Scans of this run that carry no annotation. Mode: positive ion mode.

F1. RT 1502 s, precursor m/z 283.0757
{"mz": [201.9922,225.0547,239.1791,246.1031,264.2418,265.0912], "height": [56,81,62,96,45,100]}

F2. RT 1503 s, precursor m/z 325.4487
{"mz": [201.1159,207.0548,208.8920,218.8664,228.9906,249.1784,251.0858,253.2103,256.2727,265.1477,266.1485,280.2109,289.2418,298.1798,307.0544,313.1794,314.1150,323.1172], "height": [20,32,7,20,23,27,43,54,54,33,30,33,50,26,100,41,13,11]}

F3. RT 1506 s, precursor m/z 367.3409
{"mz": [226.0861,233.0543,249.9588,255.0546,263.1457,275.1168,282.9627,283.9604,292.0266,293.9292,303.2104,306.1489,317.2415,321.1792,323.1863,331.1800,332.1790,337.2111,349.1780,349.3880,350.2103], "height": [12,5,4,6,7,10,20,23,24,12,20,9,9,7,6,12,11,6,100,3,5]}

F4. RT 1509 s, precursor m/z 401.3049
{"mz": [232.0858,257.0615,259.1755,286.1655,313.1345,314.1829,337.1481,340.2187,341.2138,358.1489,361.2729,364.2106,365.1922,366.2275,372.0550,381.8697,382.2238,382.3975,382.6838,383.2133,383.4283,392.1490], "height": [10,27,14,29,100,18,6,57,14,6,14,14,8,7,8,16,80,14,9,43,24,5]}

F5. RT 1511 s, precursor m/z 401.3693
{"mz": [217.0860,218.1484,243.0854,257.0451,285.9907,286.2437,287.1797,308.2108,312.1790,313.1388,313.3111,336.0861,336.9930,340.3098,342.0778,349.3048,357.2189,364.2680,366.2560,382.2857,383.1785,392.2117], "height": [4,4,6,42,3,11,5,9,3,100,24,7,4,8,13,12,4,10,9,21,26,4]}

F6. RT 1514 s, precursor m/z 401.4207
{"mz": [230.1164,257.1171,282.1481,313.1054,313.3573,314.0850,325.1172,341.2298,347.0859,361.2105,365.2412,366.3721,383.1356,383.3598,384.2393,386.2728], "height": [12,60,13,100,31,5,5,32,11,4,5,5,24,28,11,9]}

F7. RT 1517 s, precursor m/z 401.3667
{"mz": [212.9921,257.0074,257.2348,258.0758,261.1477,271.1793,282.0571,283.0858,286.1157,298.1171,313.1490,313.3465,314.1789,361.2108,362.1481,362.4025,364.1890,366.2182,382.2686,383.2446,384.2894,392.7119], "height": [10,50,3,11,5,11,6,6,3,9,100,25,5,5,5,6,4,7,89,19,9,11]}

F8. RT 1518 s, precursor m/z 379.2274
{"mz": [215.0581,216.0446,217.0844,243.0412,243.1898,252.9921,261.0890,272.9916,278.0689,291.2351,306.2420,317.1422,332.1975,334.2556,335.1170,360.1644,361.2123,362.1485], "height": [100,6,67,40,3,6,63,2,5,4,4,6,4,3,3,6,17,3]}

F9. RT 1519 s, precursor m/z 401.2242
{"mz": [250.1169,257.0533,265.1481,288.1794,295.1967,296.1486,313.1494,315.1479,327.3044,339.2733,340.2095,342.3048,356.2733,361.2159,364.2810,365.2220,365.3774,368.1798,382.2644,383.2345,383.7108,392.2108], "height": [4,2,4,3,3,3,18,3,3,8,9,3,6,7,6,11,2,2,100,25,8,3]}

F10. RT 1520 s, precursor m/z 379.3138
{"mz": [215.0965,216.2106,217.0672,243.0230,261.0847,265.1480,293.2624,297.1164,299.0546,304.1169,311.1509,315.1791,317.1761,329.2130,333.1761,335.1478,337.0866,338.0850,347.0857,349.2107,361.1720,362.1365], "height": [100,3,86,66,52,6,4,3,2,8,15,5,15,13,8,3,3,3,8,6,29,11]}

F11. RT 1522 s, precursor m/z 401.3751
{"mz": [201.0505,219.0541,241.1793,251.1075,253.2106,257.0276,258.0856,270.1168,278.1794,292.9607,313.1429,313.9917,323.0862,329.2423,361.2620,366.2934,383.2403,383.4238,384.3508,384.6821,392.2629,392.8045], "height": [29,13,9,11,9,31,8,10,15,15,45,11,11,16,24,16,100,21,19,10,15,32]}

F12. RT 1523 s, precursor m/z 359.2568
{"mz": [203.0857,217.2105,221.0903,222.0300,237.1166,240.1316,247.1300,248.1793,262.1171,277.1481,297.2110,298.2438,299.1891,299.9827,303.1163,315.2422,322.2227,326.0226,340.2105,340.8348,341.1285,349.2101], "height": [8,5,6,7,4,7,11,12,5,4,6,11,100,14,4,12,7,6,46,4,17,11]}

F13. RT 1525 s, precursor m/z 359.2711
{"mz": [204.0854,222.0299,233.0234,235.1171,249.1172,257.1726,261.1479,262.2109,271.1169,276.1485,285.8666,296.2731,298.2103,299.1969,300.2244,303.1483,314.3041,317.1796,322.3670,323.2730,340.3063,342.2199], "height": [5,12,5,6,7,28,8,7,5,9,5,5,9,100,21,13,7,8,21,7,21,7]}

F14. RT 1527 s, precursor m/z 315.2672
{"mz": [228.1479,229.1166,239.0228,242.9897,251.2422,255.1860,269.1483,270.8984,272.1148,273.0852,296.2425,297.1116], "height": [15,23,20,9,42,100,48,31,25,11,22,28]}

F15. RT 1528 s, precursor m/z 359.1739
{"mz": [201.0696,209.0859,215.0862,220.9597,230.1785,235.1791,253.2098,259.1194,261.0227,262.1852,298.2625,299.1732,312.0867,313.1794,314.2103,315.2361,317.0859,322.2880,327.0532,330.1983,340.2272,341.1411], "height": [5,6,4,3,4,7,4,15,5,4,6,100,15,3,5,3,8,8,3,7,45,14]}

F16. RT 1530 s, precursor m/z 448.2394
{"mz": [215.1297,255.1043,309.2422,310.2645,319.2625,337.2484,338.2166,349.2289,355.2422,355.4249,356.2540,373.2072,387.2632,389.1729,393.3619,394.2451,411.3535,412.2817,429.2698,430.2772,430.4323,431.2105], "height": [2,5,52,5,7,39,4,3,79,2,4,15,2,3,2,3,14,26,12,100,7,14]}

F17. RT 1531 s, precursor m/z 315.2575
{"mz": [217.1457,255.1609,272.1911,279.0546,296.3594,296.9922], "height": [7,72,63,100,6,28]}

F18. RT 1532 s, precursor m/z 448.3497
{"mz": [273.1516,299.1442,309.2625,310.2364,319.2403,320.2301,326.1439,337.2565,338.2665,355.2512,355.4178,356.2612,373.2661,374.2955,394.3166,412.2300,413.2861,429.2893,430.2649,430.4528,431.2299], "height": [4,2,81,9,12,4,2,30,11,83,4,9,15,3,4,25,8,5,100,4,17]}

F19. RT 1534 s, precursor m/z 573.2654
{"mz": [241.0175,334.0233,351.0529,359.2978,361.0996,362.2736,392.3304,423.3234,453.2101,482.2957,501.3038,510.2718,513.3351,520.3521,537.2333,538.3513,554.3619,554.5986,555.3071,556.2777,556.4338,563.6799], "height": [12,13,15,49,13,12,12,17,15,13,15,16,37,12,16,21,53,12,100,28,16,14]}

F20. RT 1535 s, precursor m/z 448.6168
{"mz": [209.0517,241.1562,299.1313,309.2238,310.2573,319.2329,320.2833,337.2544,338.2324,344.2114,355.2541,355.4199,356.2460,373.2806,374.2291,384.1234,394.2853,412.2951,413.2827,430.2480,430.3839,431.3246], "height": [3,5,3,56,21,13,3,32,6,3,64,4,15,32,4,3,3,15,6,100,7,25]}

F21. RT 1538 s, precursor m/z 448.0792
{"mz": [209.0076,227.1111,245.1368,255.1741,309.2425,310.2351,319.2139,319.3917,337.2518,355.2402,373.2646,393.2314,410.1176,411.2946,412.2831,420.1421,429.1127,429.3693,430.2445,430.4197,431.0221,438.1790], "height": [3,3,3,4,93,3,15,4,48,84,21,4,3,9,24,3,8,6,100,5,4,5]}

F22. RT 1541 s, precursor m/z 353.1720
{"mz": [213.2108,217.1174,229.8981,239.1165,249.1396,253.2416,259.9919,263.0858,267.0388,272.2106,276.2424,281.1333,292.1398,305.2107,317.3688,321.1170,329.1837,329.4079,330.2084,334.1641,334.3848,335.1558], "height": [100,34,37,24,38,24,27,59,50,59,31,70,51,23,30,52,92,29,54,66,21,79]}

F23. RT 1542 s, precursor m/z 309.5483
{"mz": [201.0167,232.9270,245.0203,249.1404,253.1808,273.1170,279.9290,282.2735,291.1447,291.3001,292.2115], "height": [50,4,4,100,24,56,12,22,81,27,6]}

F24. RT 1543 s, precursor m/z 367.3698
{"mz": [222.9609,225.0229,242.0544,250.1466,251.0859,262.2420,263.1482,268.2101,274.9914,281.1169,285.1788,293.0856,293.3447,294.9613,305.2739,307.1573,308.1550,322.2280,324.1731,331.2422,349.1813,350.2305], "height": [5,4,6,3,8,3,11,7,3,5,4,10,6,7,5,10,28,11,6,6,100,62]}

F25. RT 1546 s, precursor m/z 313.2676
{"mz": [253.0860,268.1479,270.2415,271.0846,271.3248,272.1360,276.0551,280.9260,294.2921,295.1830], "height": [10,4,6,100,12,12,7,11,22,19]}

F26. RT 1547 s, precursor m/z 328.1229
{"mz": [203.0034,208.0858,211.8663,230.1800,231.0540,236.9918,238.0855,240.0234,242.1159,250.0858,253.2102,265.2423,271.0846,272.1172,281.1616,282.1364,284.9920,299.1812,309.1841,309.2500,310.1465,311.0539], "height": [34,8,10,10,21,23,17,14,9,21,38,12,8,40,59,29,43,7,100,13,15,14]}

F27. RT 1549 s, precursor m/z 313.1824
{"mz": [234.1486,252.1795,265.1791,266.2419,268.2424,271.1238,277.1961,284.2416,294.1187,295.1790], "height": [4,2,3,4,2,100,2,2,5,11]}

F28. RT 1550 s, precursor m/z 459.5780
{"mz": [277.1059,282.1124,328.2099,329.1847,345.3549,346.3071,351.2108,353.1019,356.2027,371.0863,399.2545,400.2136,406.2092,418.1666,421.1819,423.3095,424.3566,441.2808,441.8026,442.2300,442.3735,450.2738], "height": [12,21,67,16,13,10,13,14,10,13,21,53,10,11,13,32,18,100,28,42,18,14]}

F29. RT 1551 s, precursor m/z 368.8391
{"mz": [202.8356,231.8977,238.0380,241.0158,245.1663,249.9917,251.0857,253.1170,255.1483,263.1477,279.0547,282.1161,286.9955,294.1639,297.1963,306.2113,315.1459,322.2681,331.1791,350.2338,351.2455,352.1473], "height": [7,9,4,7,12,5,7,7,6,5,8,4,9,17,14,5,10,10,4,100,23,4]}

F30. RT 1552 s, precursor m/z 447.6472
{"mz": [275.1358,277.0786,309.2634,315.2067,318.2608,332.1539,337.2241,345.1415,358.3332,363.1898,388.0358,389.1471,393.3019,401.0986,406.2417,411.3183,412.2789,426.7420,429.2206,430.1922,438.1738,438.6626], "height": [4,3,13,3,3,3,4,5,3,3,3,5,5,5,5,38,9,3,100,32,4,5]}

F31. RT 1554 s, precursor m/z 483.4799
{"mz": [231.1629,233.1362,251.2028,291.0950,295.0872,309.2273,311.2009,336.1692,337.1322,339.1906,349.2166,354.0396,365.1667,384.0461,390.1191,423.2367,425.3058,447.2855,465.2553,465.7103,466.0812,466.2982], "height": [15,100,27,23,16,44,12,16,23,12,12,14,14,11,11,27,41,27,88,12,12,17]}

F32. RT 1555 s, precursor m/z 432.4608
{"mz": [221.0808,222.9606,235.0709,248.0916,272.1108,280.1174,293.1794,294.1094,312.1532,313.1796,318.1372,320.1053,332.1865,340.1796,350.1707,352.3223,354.2138,358.3670,372.2675,396.2295,414.2518,416.2736], "height": [6,7,100,9,9,6,54,7,8,6,11,10,11,6,8,6,25,7,28,34,76,6]}

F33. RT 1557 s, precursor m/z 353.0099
{"mz": [202.9922,207.0537,211.0857,253.2725,276.1492,284.0235,288.1369,291.1048,292.1218,293.2105,294.2106,296.0238,298.0539,307.2419,310.1480,311.1512,316.1434,329.2593,330.3444,334.1663,335.1654,335.3472], "height": [12,12,34,22,12,23,58,46,81,13,16,34,22,23,16,56,100,77,42,68,75,45]}

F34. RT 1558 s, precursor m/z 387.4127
{"mz": [231.0231,255.0893,263.2199,273.1021,279.0542,281.1402,296.2111,297.1700,301.1170,315.1604,323.1347,327.0488,333.2169,337.2103,341.1988,344.2427,349.6801,350.2465,351.1365,352.2481,369.1570,370.2666], "height": [2,9,4,5,2,5,3,4,3,49,5,6,6,2,6,3,2,3,97,17,100,11]}

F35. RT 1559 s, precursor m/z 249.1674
{"mz": [240.6170], "height": [100]}

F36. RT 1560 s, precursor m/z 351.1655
{"mz": [206.9840,237.1476,239.1169,243.1005,254.1169,258.2107,265.9921,272.9944,275.0228,290.1152,293.1056,294.0859,307.2419,332.2373,333.1147,334.1167,341.0264], "height": [16,29,34,27,25,17,44,31,34,17,42,18,30,38,55,35,100]}

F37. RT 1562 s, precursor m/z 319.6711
{"mz": [201.0200,211.0232,213.0387,215.1587,219.1483,227.1017,235.1168,239.1644,241.0612,243.0622,245.0836,253.1104,255.1252,263.2232,271.1869,272.2734,273.1836,283.1466,284.1287,284.3422,301.1734,302.1558], "height": [13,5,5,13,7,27,4,5,12,6,8,10,10,5,19,6,11,40,4,5,100,8]}

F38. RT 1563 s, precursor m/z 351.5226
{"mz": [221.0547,223.0543,227.1478,237.1158,238.0853,241.0864,248.9921,251.2108,263.0853,274.0539,277.1145,291.1483,292.1168,293.1993,297.1163,305.1171,315.1865,323.1198,329.2097,333.2161,334.2047,340.7420], "height": [15,16,36,32,44,16,49,53,17,30,60,34,27,35,13,40,69,52,25,100,95,66]}

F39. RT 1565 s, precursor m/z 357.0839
{"mz": [201.0434,203.1189,211.1024,215.2022,217.1426,219.1368,221.0685,229.1531,235.0986,243.1853,247.1415,249.1643,257.2054,261.1558,275.1573,296.1854,297.2322,314.1483,321.1759,338.1950,339.2034,339.3780], "height": [15,31,28,43,17,18,100,60,38,14,74,15,20,85,65,23,17,22,37,31,84,12]}

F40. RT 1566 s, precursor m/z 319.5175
{"mz": [213.1305,215.0795,217.0850,223.0870,227.1000,240.9850,241.1595,244.2104,245.1915,246.0858,255.2163,257.1172,259.1014,264.1170,265.2033,266.2734,271.2529,273.1793,283.1884,286.1481,301.2173,302.2175], "height": [15,12,22,8,18,5,5,4,23,6,10,9,5,5,17,4,8,7,76,10,100,5]}

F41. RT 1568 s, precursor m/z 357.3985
{"mz": [201.1136,203.0984,207.0961,211.1468,215.1324,217.1310,221.1539,229.1511,235.1151,243.1442,247.1427,249.1666,257.1234,261.1452,275.1649,283.1660,296.3452,297.0230,311.1799,321.2208,322.1479,339.2660], "height": [19,34,19,29,37,17,28,35,21,33,80,17,19,40,34,14,17,10,14,50,11,100]}

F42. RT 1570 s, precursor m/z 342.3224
{"mz": [203.1783,217.9298,219.1721,225.9298,236.9661,237.2118,241.0843,244.2102,247.1487,255.1113,255.2647,280.0545,282.1360,287.0544,296.1922,297.1791,306.1656,306.3596,315.1141,323.2468,324.2501,325.1159], "height": [4,6,29,6,24,23,3,4,5,8,3,3,8,19,60,3,11,3,3,10,100,5]}

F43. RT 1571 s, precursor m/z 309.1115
{"mz": [217.0542,235.9917,238.1470,244.1771,248.9899,263.1250,273.1170,290.1477,291.0514], "height": [57,36,13,8,11,11,100,28,36]}

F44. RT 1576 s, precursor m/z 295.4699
{"mz": [209.0542,223.1082,235.1484,250.2415,259.0873,277.0952], "height": [16,100,17,18,80,62]}

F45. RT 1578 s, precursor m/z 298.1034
{"mz": [205.2110,239.1022,240.1478,251.3044,256.1014,257.0552,261.1725,279.1968], "height": [4,10,3,3,100,11,3,6]}

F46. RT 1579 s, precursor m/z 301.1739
{"mz": [238.1476,241.0840,257.0509,258.0508,258.2687,282.2216], "height": [7,23,10,100,18,42]}

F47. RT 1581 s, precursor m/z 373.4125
{"mz": [209.1411,211.0285,225.1047,229.1144,235.0949,242.1862,247.1302,255.2628,261.2213,319.2259,329.0856,337.2257,337.3577,355.2323,356.2453], "height": [4,2,3,3,3,3,3,3,2,10,2,14,2,100,10]}

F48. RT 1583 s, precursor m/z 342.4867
{"mz": [209.1347,219.1306,226.0858,237.1921,238.1469,255.2325,272.1170,278.2075,296.2164,297.2294,300.2419,306.2314,314.1483,324.2264,325.2149], "height": [7,8,4,30,3,6,2,4,40,6,5,9,3,100,8]}

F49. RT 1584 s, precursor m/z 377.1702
{"mz": [202.1334,215.1169,220.8669,241.0843,259.9609,261.0237,263.9917,305.0858,305.9291,306.1522,307.0234,315.1798,317.1124,318.0881,330.1169,331.2100,333.1492,340.3279,341.1793,358.2427,358.9917,367.2108], "height": [4,18,8,71,11,8,11,8,8,18,10,15,100,20,31,8,7,33,21,53,11,13]}

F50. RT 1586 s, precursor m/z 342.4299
{"mz": [214.2108,219.2088,237.1467,244.1797,255.1796,279.2103,282.1798,296.2611,297.2719,307.2418,314.0233,324.2654,325.1667,325.2963], "height": [6,13,68,15,8,7,4,99,4,10,33,100,52,21]}

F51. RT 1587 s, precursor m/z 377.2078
{"mz": [214.1169,218.9600,241.0339,242.1168,251.1168,260.1300,261.1485,262.1487,265.0276,295.3047,302.1274,317.1121,320.1475,331.0850,331.3427,335.0134,335.2576,340.2567,341.2133,348.2105,358.2646,359.1173], "height": [21,11,46,17,13,11,12,22,15,11,16,76,11,22,16,29,11,57,16,16,100,27]}

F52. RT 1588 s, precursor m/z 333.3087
{"mz": [234.1428,249.1169,258.9614,261.1792,267.1183,272.9922,274.2116,277.1729,279.1158,287.1210,291.1485,292.1789,304.9893,314.3355,315.2017], "height": [6,18,100,49,12,80,31,6,38,84,67,19,18,38,41]}

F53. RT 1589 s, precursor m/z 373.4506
{"mz": [209.1552,241.1499,245.0840,309.2319,319.2472,337.2457,355.2377,355.4031,356.2761], "height": [3,2,2,2,7,12,100,5,11]}

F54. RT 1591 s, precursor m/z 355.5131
{"mz": [201.0473,209.1344,213.1290,215.1365,223.0585,225.0827,227.0861,228.1602,235.1009,237.0679,239.1263,241.0689,245.0843,255.1927,259.0304,273.1387,295.1003,299.1107,309.1615,319.2224,320.2407,337.2091], "height": [13,52,34,14,13,11,78,14,25,11,16,37,18,16,12,11,33,14,24,100,11,84]}

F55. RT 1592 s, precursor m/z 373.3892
{"mz": [241.1572,319.2383,337.2880,355.2780,356.2780], "height": [2,11,14,100,12]}

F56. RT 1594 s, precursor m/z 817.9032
{"mz": [241.1558,319.1741,337.2189,355.2589,355.4138,356.2725,373.2459,374.2523,781.5411,799.5168,800.5065], "height": [2,5,5,87,6,13,100,9,9,11,2]}

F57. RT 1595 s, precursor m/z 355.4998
{"mz": [201.0654,209.0528,211.0200,213.1309,223.1120,227.1403,228.0786,237.0790,239.1527,241.1369,245.1189,247.0947,259.1293,263.1388,269.2200,273.1808,293.2047,295.2482,319.2356,320.1918,327.2572,337.2133], "height": [18,27,9,41,20,31,9,17,10,55,28,10,12,18,8,18,15,11,100,13,9,71]}

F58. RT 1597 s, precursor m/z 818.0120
{"mz": [319.2237,337.2509,338.2642,355.2394,356.2560,373.2555,374.2532,781.4698,799.5665], "height": [6,6,3,68,10,100,11,10,9]}

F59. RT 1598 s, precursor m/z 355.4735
{"mz": [201.1285,209.1039,211.1487,213.1535,214.0814,215.0836,221.0911,227.1372,237.1879,241.1536,245.1983,249.0225,254.1799,255.1998,259.0742,263.1870,277.1905,295.1748,319.2716,320.2247,337.2862,338.2710], "height": [15,52,18,51,18,19,22,100,46,81,21,16,13,39,17,23,18,24,90,16,82,40]}

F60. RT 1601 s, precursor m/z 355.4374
{"mz": [201.1095,203.0857,209.0609,213.0947,215.2558,223.0666,223.2641,227.1161,237.0791,241.1119,245.0723,249.1480,254.2270,255.1760,259.1460,274.1169,287.2029,309.2707,319.2083,337.2634,338.0380,338.3188], "height": [14,10,23,46,16,21,8,24,25,43,12,9,10,8,25,11,15,15,90,100,10,17]}

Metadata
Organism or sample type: Salinispora
MS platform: amaZon X
Preparation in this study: Crude extracts of Salinispora cultures analysed by LC-MS/MS in positive mode on an amaZon X ion-trap instrument.
Method: positive mode, amaZon X ion trap
Material: crude extract of culture
Project: Salinispora species from Brazil
Repository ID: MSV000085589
